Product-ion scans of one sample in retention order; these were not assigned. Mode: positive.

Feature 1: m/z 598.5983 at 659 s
M/Z | Abund
225.076 | 67.97
264.121 | 53.17
331.313 | 100.00
338.196 | 57.08
359.340 | 96.53
490.312 | 83.45
579.559 | 69.29
580.555 | 54.44
596.588 | 76.46
598.598 | 57.08

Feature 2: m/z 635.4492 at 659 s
M/Z | Abund
184.077 | 9.74
214.165 | 6.76
411.200 | 9.22
521.306 | 15.06
523.323 | 15.37
524.329 | 8.40
597.573 | 9.01
633.444 | 42.41
633.555 | 9.22
635.446 | 100.00

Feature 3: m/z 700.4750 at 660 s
M/Z | Abund
256.132 | 15.34
274.144 | 8.01
292.154 | 5.32
302.139 | 8.69
320.149 | 27.73
416.203 | 6.49
528.328 | 10.86
640.453 | 16.61
641.455 | 7.06
700.476 | 100.00

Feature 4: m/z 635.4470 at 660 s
M/Z | Abund
373.359 | 9.44
374.366 | 9.31
409.178 | 13.33
411.201 | 11.13
521.313 | 19.92
523.320 | 18.37
597.564 | 13.45
633.433 | 64.16
633.583 | 12.55
635.448 | 100.00

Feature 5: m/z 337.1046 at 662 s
M/Z | Abund
152.058 | 5.63
256.261 | 4.30
289.759 | 6.14
293.172 | 4.50
313.966 | 4.10
319.297 | 4.30
335.149 | 6.35
335.188 | 5.83
335.328 | 29.47
337.106 | 100.00

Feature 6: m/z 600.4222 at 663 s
M/Z | Abund
332.316 | 21.46
359.338 | 61.52
360.347 | 34.08
488.299 | 16.19
579.561 | 100.00
580.567 | 53.52
581.573 | 22.49
597.582 | 32.54
598.599 | 67.97
600.421 | 52.49

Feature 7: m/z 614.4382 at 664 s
M/Z | Abund
239.053 | 5.18
372.171 | 6.63
373.359 | 4.69
390.187 | 9.80
502.316 | 20.19
502.378 | 6.03
503.310 | 11.57
504.330 | 4.25
611.594 | 4.61
614.439 | 100.00

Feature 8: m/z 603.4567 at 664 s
M/Z | Abund
156.082 | 6.51
177.090 | 16.11
315.239 | 6.73
463.305 | 8.06
490.319 | 15.45
519.364 | 8.83
601.409 | 9.71
601.463 | 13.79
601.554 | 10.16
603.459 | 100.00

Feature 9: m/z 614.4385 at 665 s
M/Z | Abund
334.122 | 1.69
372.177 | 2.94
390.190 | 15.55
391.193 | 3.16
428.241 | 2.31
446.250 | 2.64
502.314 | 38.38
503.319 | 12.20
504.320 | 2.75
614.440 | 100.00

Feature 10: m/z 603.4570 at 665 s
M/Z | Abund
207.071 | 5.78
215.092 | 5.59
223.824 | 5.31
321.120 | 5.50
477.334 | 6.99
571.995 | 5.40
585.584 | 4.47
600.509 | 7.18
601.464 | 12.21
603.459 | 100.00

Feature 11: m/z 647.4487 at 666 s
M/Z | Abund
311.080 | 3.16
337.103 | 2.04
405.191 | 4.65
423.200 | 9.67
424.205 | 1.72
518.319 | 1.96
535.325 | 18.74
536.327 | 6.06
645.488 | 2.74
647.452 | 100.00

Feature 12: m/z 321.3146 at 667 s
M/Z | Abund
135.115 | 7.03
182.167 | 5.02
195.174 | 8.53
319.162 | 6.90
319.226 | 5.40
319.299 | 15.56
321.315 | 100.00

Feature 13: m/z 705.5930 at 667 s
M/Z | Abund
152.057 | 99.40
553.546 | 100.00
554.551 | 49.43
663.409 | 21.35
701.515 | 27.86
702.506 | 63.83
702.579 | 29.84
703.507 | 53.55
703.574 | 34.19
705.591 | 82.45

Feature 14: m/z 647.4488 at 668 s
M/Z | Abund
311.073 | 2.66
337.102 | 2.39
405.191 | 4.40
423.201 | 10.87
424.203 | 4.65
517.314 | 4.40
535.326 | 20.57
536.325 | 8.58
645.487 | 5.89
647.452 | 100.00

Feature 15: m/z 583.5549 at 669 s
M/Z | Abund
317.302 | 5.50
331.308 | 7.21
332.317 | 5.18
345.325 | 11.19
346.330 | 6.04
439.408 | 4.79
565.545 | 68.95
566.548 | 31.10
567.554 | 9.35
583.557 | 100.00

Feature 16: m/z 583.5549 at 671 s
M/Z | Abund
311.301 | 5.16
319.308 | 5.90
331.314 | 7.06
332.316 | 6.37
345.328 | 20.57
411.377 | 6.09
565.545 | 69.34
566.547 | 29.15
567.554 | 9.39
583.555 | 100.00

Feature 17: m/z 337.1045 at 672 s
M/Z | Abund
107.085 | 4.31
191.195 | 4.99
282.727 | 5.29
321.321 | 3.25
323.149 | 4.53
335.143 | 3.93
335.172 | 3.93
335.298 | 5.29
335.331 | 69.24
337.105 | 100.00

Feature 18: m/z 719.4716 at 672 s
M/Z | Abund
99.046 | 9.38
184.074 | 64.79
546.334 | 9.78
567.554 | 16.03
569.544 | 9.38
607.345 | 9.78
608.352 | 22.14
716.594 | 9.24
717.620 | 9.92
719.474 | 100.00

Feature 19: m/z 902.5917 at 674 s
M/Z | Abund
331.119 | 19.85
349.129 | 38.23
367.138 | 22.79
405.190 | 13.96
406.192 | 16.91
842.583 | 23.28
843.566 | 15.20
899.598 | 26.95
900.590 | 26.10
902.592 | 100.00

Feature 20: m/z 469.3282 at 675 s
M/Z | Abund
261.146 | 2.24
392.393 | 3.36
457.911 | 2.42
467.258 | 2.77
467.371 | 3.77
469.330 | 100.00

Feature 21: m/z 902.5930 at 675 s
M/Z | Abund
285.115 | 14.71
303.124 | 9.81
331.118 | 14.71
349.132 | 28.30
407.185 | 13.49
843.580 | 20.67
845.531 | 11.73
899.593 | 13.93
900.592 | 28.64
902.593 | 100.00

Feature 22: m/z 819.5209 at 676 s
M/Z | Abund
184.075 | 23.08
259.103 | 13.12
283.120 | 11.40
305.102 | 15.99
323.113 | 37.35
759.504 | 19.54
760.506 | 16.48
816.562 | 35.91
817.564 | 30.74
819.526 | 100.00

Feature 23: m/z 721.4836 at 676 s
M/Z | Abund
99.043 | 10.88
184.075 | 23.97
221.082 | 16.44
267.084 | 32.40
268.093 | 11.62
607.341 | 14.59
685.430 | 12.48
718.610 | 12.85
719.469 | 54.25
721.489 | 100.00

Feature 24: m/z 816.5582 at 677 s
M/Z | Abund
259.097 | 34.47
283.120 | 25.05
305.105 | 34.08
323.112 | 61.77
647.383 | 31.08
702.412 | 33.89
759.508 | 47.66
813.560 | 33.33
814.555 | 54.98
816.562 | 100.00

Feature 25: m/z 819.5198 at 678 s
M/Z | Abund
184.073 | 14.77
259.097 | 31.05
283.121 | 12.47
305.102 | 23.63
306.102 | 16.65
323.113 | 31.42
759.499 | 31.49
816.558 | 40.77
817.566 | 19.89
819.521 | 100.00

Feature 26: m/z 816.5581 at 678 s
M/Z | Abund
259.100 | 28.56
277.107 | 20.09
305.105 | 47.92
323.113 | 42.26
647.377 | 19.95
756.540 | 21.13
759.505 | 23.36
760.507 | 31.40
814.558 | 60.69
816.558 | 100.00

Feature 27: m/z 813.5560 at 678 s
M/Z | Abund
184.072 | 27.25
277.109 | 25.49
323.112 | 46.80
395.175 | 20.21
647.378 | 25.71
753.528 | 35.82
756.540 | 23.29
758.487 | 20.87
759.500 | 21.97
813.556 | 100.00

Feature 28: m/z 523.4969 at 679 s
M/Z | Abund
145.103 | 8.80
157.102 | 9.50
242.162 | 8.52
283.265 | 10.89
331.312 | 10.75
332.317 | 9.22
355.311 | 11.59
521.364 | 12.57
521.474 | 38.96
523.497 | 100.00

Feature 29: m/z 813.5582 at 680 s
M/Z | Abund
231.103 | 35.25
277.104 | 39.62
293.178 | 66.94
323.112 | 52.20
644.412 | 45.90
753.537 | 42.90
754.537 | 38.53
756.536 | 81.69
759.514 | 44.26
813.558 | 100.00

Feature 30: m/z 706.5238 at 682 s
M/Z | Abund
152.058 | 50.78
306.135 | 29.57
370.150 | 14.18
553.543 | 55.86
554.548 | 29.81
555.551 | 29.10
594.395 | 23.63
595.406 | 17.94
704.593 | 77.93
706.522 | 100.00

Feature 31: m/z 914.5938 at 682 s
M/Z | Abund
122.096 | 10.55
332.192 | 8.44
354.168 | 8.22
372.180 | 7.84
400.174 | 8.44
418.185 | 14.92
854.579 | 18.09
855.579 | 6.18
911.628 | 9.80
914.593 | 100.00

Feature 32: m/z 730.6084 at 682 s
M/Z | Abund
152.057 | 100.00
207.102 | 38.77
235.096 | 51.06
279.087 | 70.11
579.563 | 88.59
580.570 | 49.79
621.361 | 84.98
673.464 | 59.32
728.513 | 31.36
730.606 | 97.47

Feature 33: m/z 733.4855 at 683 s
M/Z | Abund
152.058 | 7.42
279.087 | 25.68
297.099 | 7.93
561.342 | 9.98
580.563 | 6.72
621.361 | 6.06
673.466 | 22.69
674.469 | 8.23
730.525 | 9.99
733.487 | 100.00

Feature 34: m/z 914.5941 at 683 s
M/Z | Abund
326.175 | 7.07
332.189 | 9.34
360.187 | 12.28
372.183 | 9.05
400.176 | 11.32
418.190 | 14.98
854.574 | 21.75
855.587 | 10.72
856.599 | 6.11
914.595 | 100.00

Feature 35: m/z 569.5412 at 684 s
M/Z | Abund
305.290 | 15.47
331.311 | 50.05
332.312 | 19.84
333.326 | 13.82
347.322 | 10.74
504.442 | 10.63
551.529 | 16.05
553.541 | 20.07
554.548 | 17.36
569.543 | 100.00

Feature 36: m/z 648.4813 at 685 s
M/Z | Abund
190.124 | 18.40
217.124 | 10.01
286.144 | 25.02
304.156 | 13.96
337.102 | 17.03
343.209 | 10.41
360.215 | 10.17
378.229 | 21.79
462.291 | 11.46
648.483 | 100.00

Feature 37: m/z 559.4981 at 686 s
M/Z | Abund
317.297 | 13.60
319.311 | 12.56
371.344 | 17.05
490.429 | 14.51
539.533 | 40.89
540.534 | 22.58
556.473 | 12.56
557.481 | 50.00
557.539 | 98.49
559.497 | 100.00

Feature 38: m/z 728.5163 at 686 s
M/Z | Abund
152.057 | 63.77
207.101 | 31.71
233.083 | 37.70
251.091 | 28.15
279.088 | 100.00
297.097 | 43.24
561.339 | 39.58
579.559 | 48.12
621.356 | 34.81
673.466 | 61.43

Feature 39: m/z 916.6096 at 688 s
M/Z | Abund
314.178 | 7.64
360.185 | 11.43
378.190 | 11.28
418.183 | 9.01
744.458 | 8.77
854.580 | 8.52
856.594 | 13.50
857.589 | 7.54
914.596 | 44.04
916.613 | 100.00

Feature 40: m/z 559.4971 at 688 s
M/Z | Abund
319.313 | 7.12
369.327 | 11.77
409.359 | 8.83
539.529 | 16.09
540.539 | 12.05
556.394 | 34.50
557.393 | 20.19
557.481 | 26.34
557.539 | 25.88
559.500 | 100.00

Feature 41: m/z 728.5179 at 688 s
M/Z | Abund
152.059 | 39.87
215.073 | 23.47
233.083 | 80.37
251.090 | 28.12
279.088 | 100.00
297.098 | 35.52
561.336 | 26.54
579.557 | 46.31
651.481 | 25.24
673.461 | 36.65

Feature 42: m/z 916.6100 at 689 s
M/Z | Abund
303.118 | 8.09
314.179 | 10.33
332.190 | 8.97
358.169 | 9.86
378.189 | 15.30
419.199 | 7.61
856.598 | 19.03
913.618 | 12.44
914.597 | 36.38
916.611 | 100.00

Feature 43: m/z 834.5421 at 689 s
M/Z | Abund
184.072 | 20.57
277.107 | 33.20
278.107 | 17.32
295.118 | 33.40
296.126 | 22.44
334.166 | 24.63
830.572 | 75.59
831.577 | 100.00
832.575 | 26.00
834.540 | 53.66

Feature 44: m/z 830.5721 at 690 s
M/Z | Abund
277.109 | 13.23
288.161 | 8.58
295.119 | 9.56
306.172 | 10.99
334.166 | 18.46
768.536 | 11.23
770.550 | 15.55
771.555 | 9.49
828.562 | 68.99
830.574 | 100.00

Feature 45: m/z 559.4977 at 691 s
M/Z | Abund
345.329 | 6.04
369.327 | 13.77
370.331 | 7.80
409.370 | 6.45
490.427 | 8.03
539.529 | 7.43
556.388 | 5.47
557.481 | 8.48
557.542 | 16.77
559.499 | 100.00

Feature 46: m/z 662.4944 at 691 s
M/Z | Abund
115.088 | 7.43
308.181 | 5.58
309.183 | 6.27
420.308 | 8.75
438.244 | 13.78
450.284 | 5.50
550.369 | 18.36
551.373 | 8.37
659.463 | 7.28
662.495 | 100.00

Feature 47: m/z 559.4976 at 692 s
M/Z | Abund
345.326 | 4.03
369.326 | 8.39
371.341 | 4.62
409.354 | 4.74
423.374 | 4.29
490.428 | 5.92
491.427 | 5.19
557.483 | 6.35
557.544 | 8.95
559.499 | 100.00

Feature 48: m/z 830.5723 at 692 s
M/Z | Abund
277.109 | 10.35
288.161 | 6.99
295.117 | 15.71
306.172 | 7.02
334.168 | 17.24
374.162 | 6.80
768.536 | 8.13
770.557 | 11.57
828.559 | 30.83
830.572 | 100.00

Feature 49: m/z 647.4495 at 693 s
M/Z | Abund
213.075 | 2.93
423.197 | 5.60
424.201 | 1.15
425.214 | 1.35
535.326 | 14.94
536.328 | 4.74
537.337 | 2.79
538.341 | 0.92
591.387 | 1.18
647.450 | 100.00

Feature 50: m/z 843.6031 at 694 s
M/Z | Abund
122.095 | 14.67
128.105 | 9.82
295.170 | 15.15
306.141 | 9.35
537.344 | 12.78
649.483 | 11.13
731.480 | 10.53
783.579 | 22.36
784.588 | 10.41
843.604 | 100.00

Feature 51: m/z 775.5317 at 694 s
M/Z | Abund
184.074 | 9.66
551.289 | 7.93
621.598 | 5.49
645.407 | 6.00
663.406 | 18.92
664.408 | 7.73
771.567 | 5.09
772.600 | 5.09
773.529 | 6.30
775.533 | 100.00

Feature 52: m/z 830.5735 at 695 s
M/Z | Abund
270.148 | 7.10
277.106 | 6.23
288.161 | 6.38
295.118 | 7.07
334.167 | 13.29
658.423 | 7.14
770.553 | 27.20
771.558 | 11.00
828.560 | 17.43
830.574 | 100.00

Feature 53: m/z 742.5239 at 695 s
M/Z | Abund
205.085 | 26.59
233.079 | 11.87
251.092 | 93.36
269.103 | 25.27
572.392 | 11.13
575.354 | 23.77
630.398 | 20.63
635.373 | 10.15
687.476 | 33.23
742.522 | 100.00

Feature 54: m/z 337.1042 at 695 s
M/Z | Abund
134.103 | 5.94
152.060 | 4.19
256.276 | 5.65
335.296 | 6.92
337.104 | 100.00

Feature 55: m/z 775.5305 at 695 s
M/Z | Abund
146.113 | 7.18
151.071 | 5.58
184.073 | 12.94
533.271 | 7.54
661.597 | 5.41
662.397 | 8.42
663.404 | 26.78
772.658 | 5.41
773.536 | 9.13
775.533 | 100.00

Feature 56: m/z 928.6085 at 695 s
M/Z | Abund
280.168 | 8.41
326.179 | 13.77
344.185 | 19.03
372.182 | 17.08
390.194 | 14.44
391.193 | 10.62
756.462 | 8.07
816.462 | 7.98
868.585 | 14.01
928.613 | 100.00

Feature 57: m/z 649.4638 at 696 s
M/Z | Abund
195.066 | 5.88
213.077 | 24.95
365.193 | 6.91
423.198 | 7.67
477.321 | 11.83
535.324 | 12.11
537.337 | 9.92
589.442 | 8.56
647.450 | 49.76
649.464 | 100.00

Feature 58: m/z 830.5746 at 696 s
M/Z | Abund
277.106 | 23.33
288.162 | 10.23
295.117 | 10.36
316.154 | 6.85
332.144 | 6.94
334.165 | 15.78
768.543 | 7.40
770.549 | 14.94
828.563 | 20.41
830.575 | 100.00

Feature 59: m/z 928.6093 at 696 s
M/Z | Abund
326.174 | 5.10
344.187 | 8.48
372.179 | 9.99
373.191 | 4.60
390.189 | 11.07
868.593 | 13.83
869.605 | 6.68
870.605 | 6.11
926.653 | 5.21
928.610 | 100.00

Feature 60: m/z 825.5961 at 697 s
M/Z | Abund
300.152 | 15.97
332.154 | 23.96
334.161 | 21.18
352.183 | 18.75
477.316 | 24.48
486.351 | 34.55
658.421 | 16.49
710.543 | 14.93
770.547 | 27.25
825.598 | 100.00

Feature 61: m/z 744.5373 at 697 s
M/Z | Abund
205.087 | 22.11
233.082 | 21.66
251.093 | 100.00
252.095 | 14.55
269.103 | 77.73
575.355 | 23.17
684.517 | 16.46
687.482 | 32.59
742.524 | 16.15
744.539 | 81.35

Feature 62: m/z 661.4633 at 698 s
M/Z | Abund
205.082 | 8.26
233.084 | 7.59
269.104 | 15.84
490.322 | 7.48
495.262 | 8.37
507.325 | 10.94
549.331 | 6.81
553.372 | 8.48
659.500 | 14.73
661.464 | 100.00

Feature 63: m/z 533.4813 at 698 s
M/Z | Abund
95.086 | 8.09
282.280 | 11.08
345.329 | 8.31
369.325 | 7.98
427.345 | 7.54
451.416 | 11.64
516.488 | 7.65
531.474 | 14.64
531.530 | 21.40
533.484 | 100.00

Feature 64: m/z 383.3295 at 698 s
M/Z | Abund
66.013 | 8.68
119.084 | 7.51
135.116 | 6.99
157.100 | 10.88
165.144 | 7.39
175.114 | 7.39
205.184 | 5.44
372.216 | 8.68
381.307 | 8.68
383.329 | 100.00

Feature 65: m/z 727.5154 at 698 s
M/Z | Abund
152.058 | 72.56
208.134 | 40.41
250.146 | 37.57
251.092 | 38.09
269.103 | 100.00
270.105 | 40.16
293.174 | 60.35
579.559 | 61.38
685.432 | 48.97
727.517 | 47.41

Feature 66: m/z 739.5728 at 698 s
M/Z | Abund
233.079 | 29.44
244.133 | 35.77
251.092 | 43.09
269.102 | 100.00
290.138 | 48.58
308.151 | 79.05
381.226 | 34.94
572.390 | 57.23
632.410 | 31.62
684.516 | 64.40

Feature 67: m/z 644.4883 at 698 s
M/Z | Abund
165.051 | 14.94
211.061 | 81.40
251.053 | 15.09
363.182 | 17.69
391.276 | 19.36
423.201 | 35.52
475.300 | 41.31
535.327 | 100.00
537.340 | 21.95
587.423 | 21.50

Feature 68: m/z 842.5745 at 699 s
M/Z | Abund
300.159 | 17.63
318.170 | 7.21
328.152 | 7.04
346.166 | 20.41
364.178 | 6.34
670.431 | 11.46
782.549 | 11.77
783.553 | 8.64
784.571 | 8.60
842.573 | 100.00

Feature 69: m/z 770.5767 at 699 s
M/Z | Abund
184.072 | 100.00
235.095 | 36.93
307.077 | 37.78
511.292 | 47.20
551.289 | 57.95
623.409 | 33.04
663.407 | 85.39
767.612 | 30.05
768.680 | 38.63
770.574 | 47.64

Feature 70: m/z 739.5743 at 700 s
M/Z | Abund
269.105 | 82.57
290.139 | 34.40
308.151 | 66.31
381.224 | 36.47
400.250 | 45.41
572.390 | 46.34
630.397 | 41.50
632.417 | 47.92
684.519 | 100.00
737.486 | 42.21

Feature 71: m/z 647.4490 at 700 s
M/Z | Abund
165.055 | 5.28
211.060 | 19.06
213.077 | 4.71
363.177 | 4.49
423.200 | 10.34
475.304 | 13.10
535.326 | 15.48
536.326 | 7.78
645.492 | 5.34
647.449 | 100.00

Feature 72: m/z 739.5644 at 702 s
M/Z | Abund
251.092 | 56.35
308.149 | 100.00
309.152 | 45.19
460.274 | 47.58
572.395 | 38.55
575.430 | 77.10
632.418 | 78.61
682.498 | 39.16
684.525 | 73.49
739.555 | 83.15

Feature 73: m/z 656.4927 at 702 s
M/Z | Abund
179.070 | 20.28
197.083 | 19.04
225.077 | 50.98
377.194 | 14.58
432.238 | 15.11
437.217 | 18.43
467.336 | 24.44
546.375 | 13.81
549.342 | 64.55
656.483 | 100.00

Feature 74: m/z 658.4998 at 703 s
M/Z | Abund
179.071 | 30.88
207.066 | 31.74
225.077 | 100.00
437.215 | 33.81
489.319 | 27.15
549.340 | 80.57
550.344 | 20.61
601.444 | 29.66
656.488 | 46.53
658.503 | 71.58

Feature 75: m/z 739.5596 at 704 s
M/Z | Abund
159.083 | 21.67
251.090 | 57.76
302.216 | 20.57
308.149 | 21.45
391.279 | 48.80
575.424 | 86.87
576.437 | 20.13
632.409 | 28.00
684.517 | 23.63
739.559 | 100.00

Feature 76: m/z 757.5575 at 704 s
M/Z | Abund
122.097 | 35.34
152.057 | 42.61
256.136 | 28.57
302.141 | 41.59
320.151 | 100.00
584.397 | 49.62
607.595 | 47.37
645.424 | 30.07
696.519 | 54.13
754.584 | 33.33

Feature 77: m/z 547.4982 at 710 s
M/Z | Abund
217.201 | 18.57
240.158 | 18.57
298.350 | 41.06
316.283 | 16.78
332.318 | 16.43
357.329 | 18.21
359.336 | 15.00
545.399 | 38.21
545.479 | 52.49
547.497 | 100.00

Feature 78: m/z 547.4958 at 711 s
M/Z | Abund
188.136 | 20.41
331.314 | 25.61
398.355 | 26.29
506.528 | 20.76
526.267 | 24.22
545.327 | 23.54
545.399 | 51.22
545.486 | 66.11
545.538 | 24.22
547.495 | 100.00

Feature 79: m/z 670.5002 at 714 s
M/Z | Abund
276.122 | 4.84
334.122 | 3.71
446.254 | 22.12
447.249 | 5.40
506.797 | 3.38
558.378 | 40.19
559.381 | 12.04
560.388 | 4.05
668.567 | 4.22
670.503 | 100.00

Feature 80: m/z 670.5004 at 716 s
M/Z | Abund
334.127 | 3.69
428.242 | 4.47
446.251 | 18.30
447.255 | 4.70
448.256 | 1.62
558.377 | 38.13
559.379 | 12.95
560.378 | 3.26
670.501 | 100.00

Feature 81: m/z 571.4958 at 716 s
M/Z | Abund
199.059 | 29.20
331.312 | 91.89
332.316 | 23.73
357.323 | 40.11
371.342 | 44.82
463.302 | 49.90
551.527 | 32.57
568.549 | 31.45
569.538 | 77.98
571.499 | 100.00

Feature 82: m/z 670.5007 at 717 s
M/Z | Abund
123.097 | 1.07
205.138 | 1.23
334.125 | 2.79
335.131 | 1.18
428.250 | 3.21
446.252 | 15.98
447.255 | 5.01
558.375 | 18.48
559.380 | 10.46
670.502 | 100.00

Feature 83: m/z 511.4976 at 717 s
M/Z | Abund
105.070 | 6.66
107.063 | 5.76
203.153 | 6.32
289.265 | 9.82
303.278 | 7.22
317.300 | 5.08
359.336 | 6.88
508.472 | 7.67
509.359 | 6.21
511.499 | 100.00

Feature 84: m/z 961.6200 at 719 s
M/Z | Abund
331.118 | 15.47
349.127 | 36.13
367.144 | 14.83
388.178 | 18.51
406.190 | 14.32
423.207 | 18.63
899.630 | 15.33
958.659 | 100.00
959.664 | 51.71
961.622 | 93.02

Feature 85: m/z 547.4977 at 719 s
M/Z | Abund
240.973 | 29.17
253.170 | 20.14
305.300 | 22.22
306.297 | 30.91
398.377 | 20.14
409.352 | 24.66
527.525 | 24.30
545.408 | 30.91
545.482 | 70.85
547.497 | 100.00

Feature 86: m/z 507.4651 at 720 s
M/Z | Abund
121.077 | 33.33
252.276 | 32.15
303.281 | 54.98
304.285 | 33.33
318.313 | 33.33
320.303 | 33.91
331.312 | 53.22
504.484 | 32.15
505.471 | 32.15
507.470 | 100.00

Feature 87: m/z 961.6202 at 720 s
M/Z | Abund
303.125 | 22.06
331.121 | 14.64
349.130 | 31.13
388.174 | 14.43
898.641 | 13.87
899.643 | 13.53
901.601 | 18.44
958.658 | 65.33
959.664 | 54.98
961.625 | 100.00

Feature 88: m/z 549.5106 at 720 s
M/Z | Abund
181.054 | 14.45
199.062 | 14.28
305.301 | 23.19
306.310 | 14.28
358.340 | 17.65
360.342 | 9.58
413.389 | 12.27
547.308 | 12.94
547.497 | 21.35
549.516 | 100.00

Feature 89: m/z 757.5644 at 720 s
M/Z | Abund
152.058 | 7.32
320.148 | 7.58
431.257 | 14.56
515.378 | 9.11
516.384 | 10.14
607.592 | 6.30
609.591 | 6.81
645.451 | 7.75
754.598 | 7.41
757.569 | 100.00

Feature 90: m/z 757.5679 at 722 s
M/Z | Abund
299.063 | 7.45
431.256 | 11.18
432.235 | 9.03
515.384 | 9.77
516.395 | 5.09
543.380 | 5.04
561.395 | 4.83
645.449 | 15.59
646.450 | 7.14
757.570 | 100.00

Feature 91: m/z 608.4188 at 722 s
M/Z | Abund
298.299 | 7.46
345.324 | 8.88
363.221 | 7.34
387.365 | 6.95
497.448 | 8.62
593.578 | 46.34
594.578 | 18.27
605.435 | 13.51
605.566 | 7.59
608.423 | 100.00

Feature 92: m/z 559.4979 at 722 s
M/Z | Abund
345.330 | 8.68
369.329 | 9.25
399.375 | 9.13
422.357 | 8.68
490.425 | 11.61
539.527 | 33.47
540.539 | 9.58
557.474 | 12.18
557.544 | 24.35
559.503 | 100.00

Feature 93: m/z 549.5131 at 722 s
M/Z | Abund
147.116 | 15.34
181.052 | 13.09
305.296 | 13.09
336.805 | 11.31
371.342 | 13.73
385.357 | 11.96
479.452 | 11.31
546.479 | 13.89
547.499 | 21.64
549.513 | 100.00

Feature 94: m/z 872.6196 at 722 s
M/Z | Abund
277.113 | 10.43
362.169 | 9.00
700.475 | 10.30
760.488 | 12.26
812.595 | 9.91
813.593 | 9.12
816.573 | 8.73
817.605 | 10.17
870.608 | 43.80
872.625 | 100.00

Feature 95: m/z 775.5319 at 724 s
M/Z | Abund
221.085 | 5.40
267.087 | 9.06
277.148 | 3.59
285.098 | 7.97
551.288 | 4.79
663.404 | 15.32
664.417 | 10.11
665.417 | 8.72
717.529 | 4.04
775.534 | 100.00

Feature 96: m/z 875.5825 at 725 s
M/Z | Abund
259.096 | 12.93
305.101 | 20.24
323.112 | 32.08
324.115 | 14.44
703.448 | 9.15
812.584 | 10.08
816.567 | 8.98
872.618 | 63.13
873.625 | 55.86
875.589 | 100.00

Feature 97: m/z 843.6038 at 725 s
M/Z | Abund
306.129 | 8.05
535.506 | 8.18
542.427 | 7.91
731.486 | 14.73
761.591 | 9.41
783.588 | 10.64
784.589 | 14.87
841.546 | 7.78
841.670 | 7.78
843.606 | 100.00

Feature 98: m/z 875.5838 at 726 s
M/Z | Abund
305.103 | 25.00
323.114 | 28.20
324.116 | 7.03
362.158 | 8.49
591.313 | 7.10
812.602 | 9.06
815.563 | 8.80
872.623 | 48.90
873.626 | 43.21
875.587 | 100.00

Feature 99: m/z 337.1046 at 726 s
M/Z | Abund
180.963 | 6.02
293.167 | 4.36
335.213 | 3.95
337.106 | 100.00

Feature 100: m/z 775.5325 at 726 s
M/Z | Abund
193.085 | 12.89
221.084 | 12.23
239.093 | 6.21
249.073 | 7.47
267.088 | 21.95
285.104 | 7.93
663.408 | 14.81
665.420 | 8.39
717.536 | 8.92
775.536 | 100.00

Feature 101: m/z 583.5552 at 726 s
M/Z | Abund
313.189 | 9.48
343.313 | 8.56
345.327 | 38.84
565.547 | 50.05
566.550 | 18.15
567.560 | 25.78
568.560 | 9.83
581.422 | 39.89
581.515 | 7.51
583.557 | 100.00

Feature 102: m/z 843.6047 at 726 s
M/Z | Abund
182.193 | 15.09
323.161 | 6.52
452.264 | 7.42
676.465 | 8.18
776.534 | 7.54
783.578 | 13.05
784.592 | 14.06
785.578 | 7.67
841.629 | 10.74
843.607 | 100.00

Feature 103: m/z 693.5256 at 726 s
M/Z | Abund
99.044 | 10.25
317.139 | 6.42
411.275 | 14.53
439.327 | 7.77
539.538 | 4.96
690.484 | 7.77
691.431 | 7.21
691.471 | 6.53
693.526 | 100.00

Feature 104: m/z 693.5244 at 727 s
M/Z | Abund
99.046 | 6.00
152.058 | 4.50
213.078 | 5.74
311.291 | 5.91
462.321 | 5.56
466.259 | 5.38
650.204 | 5.12
691.513 | 5.38
691.612 | 4.86
693.523 | 100.00

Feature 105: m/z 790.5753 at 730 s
M/Z | Abund
436.263 | 9.32
481.782 | 9.58
507.290 | 8.27
548.391 | 21.52
648.006 | 10.76
678.454 | 11.94
683.487 | 9.45
788.541 | 10.37
789.055 | 8.66
790.581 | 100.00

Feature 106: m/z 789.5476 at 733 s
M/Z | Abund
235.096 | 13.73
279.086 | 8.53
677.421 | 25.34
678.438 | 7.55
679.450 | 10.81
729.524 | 7.04
785.546 | 6.01
786.585 | 27.69
787.596 | 10.24
789.549 | 100.00

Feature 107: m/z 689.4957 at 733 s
M/Z | Abund
353.169 | 6.73
465.245 | 16.59
577.372 | 15.43
579.554 | 7.42
635.425 | 7.19
685.574 | 6.49
686.437 | 13.22
686.507 | 8.94
687.518 | 32.47
689.497 | 100.00

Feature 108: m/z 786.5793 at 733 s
M/Z | Abund
235.100 | 17.15
279.088 | 34.30
505.275 | 14.50
565.299 | 17.15
672.438 | 14.38
674.467 | 30.27
677.421 | 39.97
679.436 | 16.14
784.574 | 19.42
786.588 | 100.00

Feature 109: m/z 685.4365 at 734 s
M/Z | Abund
195.064 | 40.99
221.047 | 47.00
239.053 | 22.95
465.243 | 23.50
466.252 | 45.90
577.372 | 77.05
682.438 | 41.53
682.621 | 25.68
683.441 | 60.11
685.435 | 100.00

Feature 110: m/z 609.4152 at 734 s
M/Z | Abund
345.321 | 1.82
369.208 | 3.90
441.227 | 1.82
483.490 | 1.32
592.556 | 1.50
593.576 | 16.97
594.578 | 9.50
595.578 | 1.30
606.424 | 1.93
609.417 | 100.00

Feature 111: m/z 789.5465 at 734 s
M/Z | Abund
279.087 | 15.47
505.280 | 5.61
565.300 | 7.10
617.406 | 6.04
674.458 | 5.68
677.424 | 11.05
678.425 | 7.17
786.582 | 20.25
787.589 | 14.67
789.550 | 100.00

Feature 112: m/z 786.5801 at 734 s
M/Z | Abund
235.098 | 17.22
279.088 | 53.17
453.172 | 11.37
565.298 | 10.81
617.414 | 19.37
674.463 | 24.89
677.427 | 25.22
729.521 | 14.31
784.578 | 21.06
786.584 | 100.00

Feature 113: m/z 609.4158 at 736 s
M/Z | Abund
369.209 | 3.57
370.209 | 1.25
441.233 | 1.42
442.227 | 1.71
496.462 | 1.28
592.565 | 1.17
593.576 | 11.91
594.581 | 3.83
595.585 | 1.32
609.416 | 100.00

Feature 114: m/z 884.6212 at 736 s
M/Z | Abund
302.173 | 6.82
328.152 | 8.55
339.165 | 6.92
374.163 | 6.43
712.484 | 6.53
773.504 | 6.63
824.594 | 12.30
825.584 | 6.24
882.560 | 7.30
884.620 | 100.00

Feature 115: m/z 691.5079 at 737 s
M/Z | Abund
449.248 | 6.66
467.265 | 7.46
506.313 | 5.94
577.369 | 11.24
578.374 | 7.39
579.391 | 18.54
580.389 | 6.10
605.432 | 6.82
689.497 | 58.89
691.509 | 100.00

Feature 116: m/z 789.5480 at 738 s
M/Z | Abund
279.087 | 25.20
297.096 | 8.23
617.399 | 8.76
618.402 | 4.63
677.418 | 11.02
729.522 | 13.77
730.528 | 6.76
786.584 | 6.47
787.584 | 5.71
789.548 | 100.00

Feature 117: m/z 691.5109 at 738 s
M/Z | Abund
355.130 | 2.17
449.247 | 3.18
467.259 | 3.10
577.367 | 5.18
579.380 | 18.87
580.385 | 4.69
581.401 | 4.05
688.519 | 2.46
689.493 | 16.15
691.509 | 100.00

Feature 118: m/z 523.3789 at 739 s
M/Z | Abund
217.058 | 5.35
397.267 | 5.26
521.250 | 5.81
521.477 | 4.80
523.378 | 100.00

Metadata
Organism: Tunicata
Acquired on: Bruker Maxis qTOF
Preparation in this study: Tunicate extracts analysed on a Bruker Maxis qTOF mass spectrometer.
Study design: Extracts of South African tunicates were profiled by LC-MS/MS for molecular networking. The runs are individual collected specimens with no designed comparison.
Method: Bruker Maxis qTOF
Material: tunicate extract
Setting: South Africa marine collection
Data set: South African Tunicate Collection
Accession: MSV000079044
